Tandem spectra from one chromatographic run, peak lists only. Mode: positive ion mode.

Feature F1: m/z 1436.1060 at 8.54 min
184.072	107
366.137	113
509.314	93
551.416	131
569.220	91
570.311	158
702.575	131
720.550	101
731.612	105
732.592	146
734.495	129
734.570	999
734.643	105
734.708	99
735.573	392
736.578	180
736.712	117
737.159	138
746.602	103
756.557	111
759.568	105
760.595	115
761.579	156
782.578	121
783.568	97
794.647	105
1244.856	105
1258.076	101

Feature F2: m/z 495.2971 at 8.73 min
109.103	76
114.092	84
168.106	62
184.071	79
200.208	85
211.133	68
215.161	59
239.172	81
256.302	76
268.299	84
272.286	60
284.293	60
292.244	68
319.282	74
336.362	58
362.182	68
370.339	71
377.307	64
382.365	59
383.382	81
386.228	59
393.264	85
451.932	60
479.456	59
492.396	85
492.483	83
493.408	85
495.297	999

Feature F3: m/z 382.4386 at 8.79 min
95.085	118
97.097	90
115.075	114
120.985	82
127.012	161
130.157	198
139.115	112
148.104	108
153.068	71
162.069	73
162.110	93
163.040	99
187.226	90
188.079	97
190.173	82
207.098	99
214.244	116
230.144	80
240.274	108
240.863	84
242.282	101
250.804	90
262.249	103
268.264	75
270.322	71
319.059	88
343.889	114
382.436	999

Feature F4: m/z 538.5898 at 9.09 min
114.065	97
117.095	141
158.041	108
184.074	95
268.320	110
271.261	102
272.280	110
282.312	296
284.293	206
284.884	117
285.310	110
286.311	133
289.130	102
313.358	113
368.297	135
377.011	113
379.946	130
382.469	104
393.128	99
460.173	115
465.382	97
470.982	108
493.540	95
513.359	95
519.335	115
535.297	99
536.575	999
538.587	842

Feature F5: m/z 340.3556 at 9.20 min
116.103	61
124.939	46
144.137	55
148.073	67
150.099	83
198.188	55
198.919	40
206.087	74
219.184	58
239.120	58
243.250	45
244.132	51
270.273	88
270.312	67
280.262	54
284.290	166
284.350	70
285.296	56
296.162	47
298.304	61
310.276	61
338.177	59
338.325	82
340.353	999

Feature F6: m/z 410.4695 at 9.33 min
124.999	75
137.127	118
150.021	99
184.071	245
185.076	81
186.221	94
207.204	101
212.239	97
214.262	73
226.253	88
228.263	64
242.281	77
244.265	69
251.248	82
252.176	58
256.121	67
264.271	90
265.261	159
266.259	73
270.316	49
283.202	94
327.177	105
328.311	82
369.931	75
406.886	54
407.857	90
408.447	77
410.471	999

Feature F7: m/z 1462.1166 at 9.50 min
124.997	81
184.076	138
457.444	69
601.219	73
729.547	86
732.557	71
733.590	106
734.479	83
734.568	999
734.657	74
734.721	76
735.131	88
735.569	604
735.668	83
736.558	113
737.726	84
740.368	95
756.565	86
757.541	83
758.554	86
760.580	187
761.583	157
783.574	123
798.029	83
809.601	86
1225.038	78
1244.063	86
1271.414	93

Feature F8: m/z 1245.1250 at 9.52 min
184.072	566
274.087	105
366.132	98
377.991	173
383.390	110
387.233	101
410.466	119
519.837	94
546.186	112
574.391	133
614.563	103
707.525	119
718.560	98
720.577	197
722.007	133
730.180	103
734.568	999
735.566	323
735.659	98
736.580	288
748.628	112
760.585	285
761.589	232
765.561	105
775.963	96
786.614	140
820.625	108
849.627	117

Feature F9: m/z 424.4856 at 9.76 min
109.099	60
135.002	68
149.129	63
151.102	117
167.150	98
172.209	57
173.173	63
185.101	73
186.219	108
189.166	73
200.237	157
215.253	92
227.199	47
248.885	89
256.291	47
270.307	89
304.329	100
338.339	76
348.357	81
364.356	79
375.339	73
391.317	68
407.381	59
408.344	90
409.405	67
422.348	81
422.471	120
424.484	999

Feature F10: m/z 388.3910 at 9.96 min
103.052	112
109.099	71
119.086	84
148.119	101
149.023	176
151.109	101
168.138	57
188.098	71
205.152	66
233.188	49
249.243	60
257.127	108
271.160	81
274.183	68
282.313	79
293.129	79
299.156	101
330.328	77
339.231	70
347.189	79
347.281	79
348.204	68
350.192	49
358.340	57
388.395	999

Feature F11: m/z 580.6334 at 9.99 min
103.036	145
124.094	131
140.064	154
152.088	145
166.087	163
167.070	127
188.038	154
240.270	237
254.285	725
255.286	226
256.181	122
256.265	136
282.313	999
283.318	296
284.289	140
284.320	124
297.343	156
351.319	133
363.313	149
435.172	158
436.401	124
482.653	140
492.550	307
510.620	149
520.582	122
524.594	151
536.502	131
562.584	160

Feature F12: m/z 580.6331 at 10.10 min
111.118	133
127.149	126
133.094	115
138.140	135
235.129	105
254.284	999
255.212	122
255.286	170
256.260	150
257.319	143
266.295	108
268.301	119
275.072	126
282.313	810
283.319	165
284.297	241
285.300	130
305.318	108
324.338	117
478.534	122
492.548	313
510.559	124
533.404	115
537.578	124
562.588	143
578.516	112
578.656	117
580.636	273

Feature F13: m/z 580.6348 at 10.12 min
117.106	166
133.084	141
136.119	149
147.121	158
254.280	683
255.289	248
256.263	184
268.301	149
268.336	124
282.314	999
283.320	220
284.296	485
285.290	237
325.357	128
326.355	126
386.198	126
450.490	126
478.551	128
492.547	389
493.558	143
510.552	132
511.563	160
523.598	179
525.533	149
537.234	299
538.234	152
578.651	181
580.639	143

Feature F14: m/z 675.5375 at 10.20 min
95.048	83
127.147	66
129.923	102
177.116	71
184.072	999
185.077	140
187.135	78
224.017	83
226.119	71
230.145	73
257.227	69
264.271	125
281.299	87
286.323	71
332.786	82
335.297	66
339.290	75
393.227	85
425.492	66
433.070	71
471.371	70
482.530	89
501.419	112
511.570	80
578.522	105
649.448	77
672.624	93
673.625	91

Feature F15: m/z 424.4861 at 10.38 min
101.060	78
109.971	56
111.116	64
114.035	55
136.128	61
159.075	56
167.108	62
172.167	56
173.107	75
186.219	76
200.234	69
201.208	63
214.216	79
221.219	55
228.267	82
235.220	72
247.022	69
250.257	63
256.251	61
262.072	79
286.326	70
296.343	55
357.242	73
377.243	71
380.421	56
410.233	54
419.440	54
424.486	999

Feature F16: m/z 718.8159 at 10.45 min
78.040	27
104.111	29
111.960	31
124.088	33
124.997	27
127.147	30
157.123	27
183.778	37
184.072	999
184.108	35
185.075	136
221.143	37
247.239	29
269.194	30
286.146	44
313.296	27
325.283	31
331.138	28
339.287	126
406.278	29
438.503	105
439.503	90
462.459	28
510.552	60
522.594	37
549.487	31
716.805	48
718.818	127

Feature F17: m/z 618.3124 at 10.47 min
165.130	90
173.990	88
175.090	129
207.140	95
249.142	92
253.272	90
284.294	114
287.102	104
290.260	92
315.058	87
316.070	112
332.803	101
333.064	431
334.065	185
335.063	338
335.139	101
358.076	90
453.218	133
453.274	88
507.400	90
521.221	999
522.223	385
523.221	327
524.216	314
524.589	103
524.657	109
565.343	178
616.505	99

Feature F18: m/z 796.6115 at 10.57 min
105.076	122
164.008	95
184.070	999
185.071	198
342.305	60
361.284	122
391.316	80
606.552	77
611.531	67
614.070	58
631.781	73
655.553	86
657.549	75
658.248	88
735.566	95
736.526	58
768.467	67
794.589	92
796.607	191

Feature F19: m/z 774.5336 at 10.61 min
98.983	57
120.963	52
134.943	43
137.134	60
164.005	118
177.137	75
184.071	999
185.078	97
196.006	53
307.305	46
385.274	56
386.272	90
386.358	55
386.995	73
387.290	57
392.290	49
453.358	51
481.212	52
504.730	46
605.566	47
629.540	51
645.697	57
697.531	43
731.513	86
733.518	43
770.673	46
772.619	118
774.544	82

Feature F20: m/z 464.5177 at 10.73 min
97.074	140
112.116	109
124.087	340
147.083	142
151.151	177
153.132	128
168.084	128
175.001	135
175.151	151
181.128	135
214.249	168
227.232	109
236.203	114
241.218	140
242.280	261
244.265	147
269.294	137
270.324	170
296.090	112
399.217	137
401.384	128
417.255	135
417.284	130
422.482	149
425.151	121
450.520	128
462.503	217
464.517	999

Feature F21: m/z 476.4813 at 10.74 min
95.085	177
124.087	239
125.064	112
132.098	110
147.998	93
163.020	103
169.041	122
200.197	146
210.217	124
211.230	100
241.190	108
256.293	103
263.155	100
265.197	108
271.167	163
299.283	134
307.297	117
313.242	96
343.130	110
363.321	93
372.210	134
375.246	91
428.432	103
460.446	139
460.458	124
473.435	88
474.447	234
476.484	999

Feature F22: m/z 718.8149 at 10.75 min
103.934	48
127.084	50
175.019	59
181.130	46
184.073	999
185.074	55
227.205	51
247.138	50
256.251	48
280.292	50
281.252	52
281.308	61
293.197	59
293.286	51
311.265	47
339.284	167
340.305	69
342.265	56
434.331	51
438.501	424
438.675	51
439.108	46
439.512	57
466.514	46
510.548	61
630.669	49
716.798	59
718.813	190

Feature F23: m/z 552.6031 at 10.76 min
97.103	160
109.105	153
135.843	194
165.088	208
167.093	148
184.206	148
226.248	385
228.228	176
242.284	306
254.282	999
255.286	237
256.260	306
268.300	317
270.278	422
282.312	707
283.316	251
284.326	180
298.312	251
311.290	185
439.508	157
492.547	376
506.566	164
510.553	739
511.558	230
519.122	153
550.595	488
550.628	833
552.605	408

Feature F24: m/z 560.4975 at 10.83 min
97.099	82
118.088	68
123.117	60
124.086	70
135.094	59
197.015	65
199.057	59
206.161	62
254.273	54
255.288	55
256.261	66
264.119	54
264.265	58
277.189	80
281.288	70
284.295	133
316.195	64
333.187	55
386.346	62
424.474	55
444.422	55
491.021	56
511.667	77
513.458	57
522.562	73
557.472	59
558.538	63
560.501	999

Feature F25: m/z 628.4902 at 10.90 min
110.069	113
124.090	174
166.100	109
183.070	113
207.133	143
217.112	125
230.088	113
270.268	137
282.315	115
283.350	155
296.335	180
313.342	107
339.159	127
367.356	107
464.511	188
510.564	127
516.116	131
521.581	107
559.401	133
560.503	999
560.555	190
561.386	113
561.454	242
561.504	617
562.505	232
625.619	119
626.518	145
626.674	161

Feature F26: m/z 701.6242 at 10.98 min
105.106	144
125.133	110
149.175	146
162.099	108
162.152	113
163.049	144
163.212	137
166.149	156
173.210	108
219.272	149
313.374	127
338.384	153
339.392	635
340.403	216
341.400	108
364.370	455
365.375	177
521.391	192
551.507	153
562.689	134
564.728	158
605.751	151
607.607	144
615.464	110
685.643	565
690.885	115
699.776	110
701.624	999

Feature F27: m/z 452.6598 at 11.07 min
124.129	22
183.232	19
187.098	25
195.125	16
273.226	16
280.304	19
287.354	18
294.932	23
330.059	20
343.908	28
354.848	24
371.100	19
393.334	19
410.120	20
417.493	18
449.079	18
450.361	19
452.660	999

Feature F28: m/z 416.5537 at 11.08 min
123.125	470
124.122	720
125.168	764
133.144	779
137.175	896
165.062	455
205.262	367
207.235	735
255.206	808
285.305	808
288.248	543
347.327	999
348.751	676
371.349	632
373.417	602
386.128	808
392.183	455
393.172	558
401.936	999
414.343	441
414.499	764

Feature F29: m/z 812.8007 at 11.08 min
57.014	98
121.008	99
148.132	475
149.131	304
149.152	400
150.149	600
151.134	539
151.169	292
152.128	186
152.165	263
153.156	261
184.130	999
186.147	106
189.225	98
208.063	593
339.393	116
625.714	109
626.714	106
627.722	179
675.843	120
685.665	105
686.665	111
697.693	109
746.737	102
749.738	118
750.743	178
809.832	154
810.843	182

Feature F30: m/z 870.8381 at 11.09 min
124.127	177
149.110	116
150.112	298
151.113	106
166.154	103
203.914	121
204.185	195
204.249	96
205.170	182
206.164	148
206.193	94
207.186	984
208.129	124
208.174	999
209.169	605
210.185	163
210.224	104
211.157	104
212.129	96
212.184	108
223.131	96
510.738	109
575.685	136
577.700	197
601.700	173
603.723	121
685.651	136
686.650	131

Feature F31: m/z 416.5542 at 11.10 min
95.117	597
124.127	689
135.159	574
137.138	678
161.183	539
190.071	597
191.172	517
239.223	632
241.121	597
272.123	574
283.177	539
330.692	505
347.328	402
351.259	413
366.363	425
370.354	471
371.409	678
373.344	390
373.417	574
377.388	494
414.504	999

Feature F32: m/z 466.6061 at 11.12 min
109.129	358
122.120	353
125.099	394
143.142	293
170.991	262
176.095	267
203.216	288
212.268	368
214.107	267
226.283	737
240.305	500
244.299	999
265.034	328
270.319	303
272.337	575
307.192	278
348.006	293
358.291	267
377.255	262
380.444	272
392.937	348
399.303	267
433.422	353
446.489	308
446.951	272
460.092	363
464.353	323

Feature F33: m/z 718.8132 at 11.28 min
48.034	73
104.039	57
124.997	64
151.117	72
184.071	999
240.280	67
283.319	60
284.303	61
287.264	59
301.150	56
311.931	69
339.290	104
340.284	86
378.272	70
385.265	89
399.252	64
415.302	70
461.453	57
466.534	104
467.537	73
478.326	57
482.508	61
510.566	98
577.510	96
605.554	65
716.729	59
716.806	101
718.817	310

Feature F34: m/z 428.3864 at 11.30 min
90.073	127
117.090	172
121.101	155
127.113	153
131.081	122
135.011	127
139.076	122
147.117	136
149.078	127
158.964	141
167.070	151
198.995	110
219.140	117
221.228	143
226.256	134
229.111	153
245.267	127
279.275	124
311.275	122
322.306	146
324.318	139
327.214	139
337.286	165
369.198	124
388.381	117
415.946	134
426.447	158
428.387	999

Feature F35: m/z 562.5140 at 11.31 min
123.089	106
124.086	128
125.090	106
139.085	102
141.170	126
163.144	124
180.176	110
183.209	95
208.207	98
232.169	104
240.274	150
254.285	104
256.259	119
272.311	115
280.262	141
282.287	102
282.314	291
284.294	523
296.278	110
374.237	113
456.454	97
478.535	115
478.878	106
515.432	104
518.442	98
523.551	98
560.504	111
562.512	999

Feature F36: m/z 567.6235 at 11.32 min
195.119	76
226.256	87
238.994	70
254.282	139
255.289	111
268.299	116
270.315	116
282.314	999
283.315	283
284.293	142
286.305	118
287.311	70
313.157	84
346.936	74
352.240	87
366.418	78
380.426	75
410.436	70
427.440	100
439.449	76
454.468	74
478.539	122
496.546	72
510.564	157
520.578	334
521.585	74
522.578	83
565.621	70

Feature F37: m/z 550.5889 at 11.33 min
121.062	160
164.077	178
217.108	124
226.253	560
228.230	206
241.270	128
252.259	168
254.282	515
255.286	182
256.263	174
264.265	464
265.268	212
270.275	240
282.314	504
283.258	210
283.316	244
284.292	248
296.289	166
311.296	226
341.210	122
452.546	138
464.516	144
482.525	128
492.544	631
510.561	202
511.556	156
548.601	214
550.589	999

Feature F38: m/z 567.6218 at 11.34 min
166.097	83
219.145	94
241.283	83
242.246	87
254.280	122
255.286	135
256.254	148
258.276	110
268.301	126
270.302	81
270.333	81
282.313	999
283.317	169
284.292	135
285.298	248
296.328	220
310.318	84
410.442	95
464.518	142
496.546	127
510.553	162
511.566	130
520.578	117
521.585	135
564.515	81
564.612	109
565.653	103
567.630	104

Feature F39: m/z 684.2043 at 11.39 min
133.082	168
137.084	142
147.064	336
185.063	161
225.048	260
239.093	504
250.255	223
252.278	144
281.051	201
282.053	147
285.006	159
288.253	147
299.064	230
341.018	447
355.074	663
356.064	263
357.065	144
359.026	805
360.028	291
362.322	161
405.258	163
419.006	180
429.088	999
430.084	308
431.088	275
466.527	189
615.495	211
681.557	204

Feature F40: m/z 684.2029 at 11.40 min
148.083	130
150.044	134
151.044	138
167.054	284
221.083	406
223.063	298
225.040	280
239.094	595
240.093	164
299.061	350
300.059	154
341.022	238
355.070	899
357.067	224
359.029	999
360.029	284
362.033	134
396.230	150
399.246	132
419.007	168
429.089	549
430.091	564
431.083	300
432.103	218
504.470	138
607.458	132
615.498	156
617.641	152

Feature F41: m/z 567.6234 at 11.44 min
113.135	97
115.077	106
153.093	110
198.219	95
242.291	104
251.016	98
254.283	558
255.286	113
258.271	165
266.279	150
268.297	168
269.294	126
282.315	999
283.320	214
284.295	104
287.318	89
297.274	135
310.294	101
338.375	91
492.547	106
509.790	95
510.560	250
511.561	155
520.581	171
564.616	204
565.478	166
565.527	143
567.627	128

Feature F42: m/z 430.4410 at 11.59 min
119.089	86
123.082	74
124.044	108
124.086	80
125.060	96
133.103	99
135.117	87
139.076	96
149.084	121
149.134	68
151.117	91
159.148	113
163.114	91
166.096	70
174.998	68
268.304	86
272.176	106
274.249	74
277.217	99
289.208	63
309.130	70
321.283	94
344.328	96
365.196	65
370.288	101
386.316	77
389.326	70
430.438	999

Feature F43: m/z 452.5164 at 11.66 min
123.083	72
152.160	66
153.085	68
182.135	77
212.232	66
213.150	85
214.254	73
226.250	113
227.133	81
227.202	73
228.228	109
230.246	107
230.266	82
241.969	73
242.248	72
254.282	101
256.264	135
256.300	76
258.273	109
282.327	77
291.919	78
305.798	81
353.264	77
408.442	72
433.276	76
436.479	71
450.272	80
452.517	999

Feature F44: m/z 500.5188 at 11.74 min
109.100	81
120.968	92
124.092	133
133.103	159
166.108	105
172.110	81
199.162	107
219.061	105
222.135	101
233.074	88
250.133	109
255.283	65
258.286	72
268.295	90
273.175	88
273.286	66
286.313	81
287.316	72
291.193	98
433.352	81
438.481	77
451.505	74
453.366	101
458.944	120
497.552	269
497.932	76
498.546	181
500.520	999

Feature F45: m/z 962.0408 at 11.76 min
103.123	31
118.089	23
215.142	36
215.166	25
229.094	23
230.034	23
294.189	24
337.126	30
383.127	24
444.508	26
452.489	23
466.536	134
467.538	37
468.738	28
480.556	23
505.518	21
508.548	38
510.561	999
511.565	290
512.568	48
513.575	46
602.577	25
616.488	21
728.418	30
737.524	22
757.545	23
895.777	21
959.684	21

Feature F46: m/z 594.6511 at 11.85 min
127.146	210
135.003	292
176.059	166
181.090	171
254.282	354
258.275	168
263.234	163
268.303	746
282.312	999
283.271	163
283.313	163
284.291	382
288.238	163
321.211	188
339.340	163
437.496	163
464.534	216
466.534	219
482.523	166
484.527	219
492.550	528
493.554	241
511.567	163
538.587	410
538.650	163
592.249	168
592.665	219
594.645	174

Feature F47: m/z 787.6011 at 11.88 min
127.079	38
135.043	38
184.072	999
184.109	57
185.075	102
186.099	50
207.991	35
224.998	38
306.213	44
340.285	46
341.272	33
421.281	34
452.497	49
466.532	84
467.536	59
468.546	38
474.459	36
490.443	38
491.051	34
510.560	102
511.557	51
521.016	35
539.216	34
601.514	58
605.546	110
724.487	35
725.541	51
726.489	34

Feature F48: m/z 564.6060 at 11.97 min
96.092	51
124.090	53
236.238	210
238.967	46
240.268	48
252.269	113
254.280	109
255.286	66
256.258	64
257.268	45
264.267	999
265.270	302
268.303	71
269.298	65
281.793	69
282.279	199
282.313	448
283.281	59
283.313	47
284.297	155
285.294	69
286.309	83
287.184	47
478.534	53
510.559	104
520.583	64
521.596	95
562.596	64

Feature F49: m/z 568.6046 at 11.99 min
102.917	64
107.064	57
166.164	47
167.114	51
229.988	53
236.236	95
237.244	78
240.265	73
252.268	158
253.266	87
254.284	215
264.267	999
265.270	314
268.294	153
280.299	60
282.277	182
282.314	544
283.317	176
284.295	95
464.517	146
465.522	58
510.445	57
510.558	156
510.620	50
520.577	146
521.389	47
549.536	65
566.621	76

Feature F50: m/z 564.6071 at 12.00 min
124.123	39
135.121	35
195.099	61
227.262	37
236.235	41
240.267	37
247.241	36
252.268	125
253.267	58
254.281	71
256.259	50
264.266	999
264.309	43
265.269	217
265.316	41
268.298	83
282.277	270
282.314	576
283.317	55
284.294	204
285.303	44
333.184	37
510.556	93
520.269	36
520.577	153
520.641	44
521.581	51
562.589	39

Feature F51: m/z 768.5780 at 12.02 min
117.056	127
120.971	142
123.117	109
124.085	142
131.115	122
164.003	115
184.071	999
184.106	118
189.168	100
226.946	98
243.244	98
247.125	100
361.269	98
435.267	109
441.242	113
466.533	342
470.545	113
483.538	100
511.561	104
513.235	102
537.574	111
564.548	118
597.300	100
628.533	109
629.574	166
709.509	160
711.508	100
766.823	162

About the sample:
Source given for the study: Pseudomonas aeruginosa group
Instrument: maXis
Study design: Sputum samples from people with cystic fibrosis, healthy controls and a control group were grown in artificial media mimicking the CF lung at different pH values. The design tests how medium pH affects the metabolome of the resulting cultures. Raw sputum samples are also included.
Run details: health: cystic fibrosis; material: sputum (uncultured)
Study: WinCF pH Experiments
Tags: cystic fibrosis
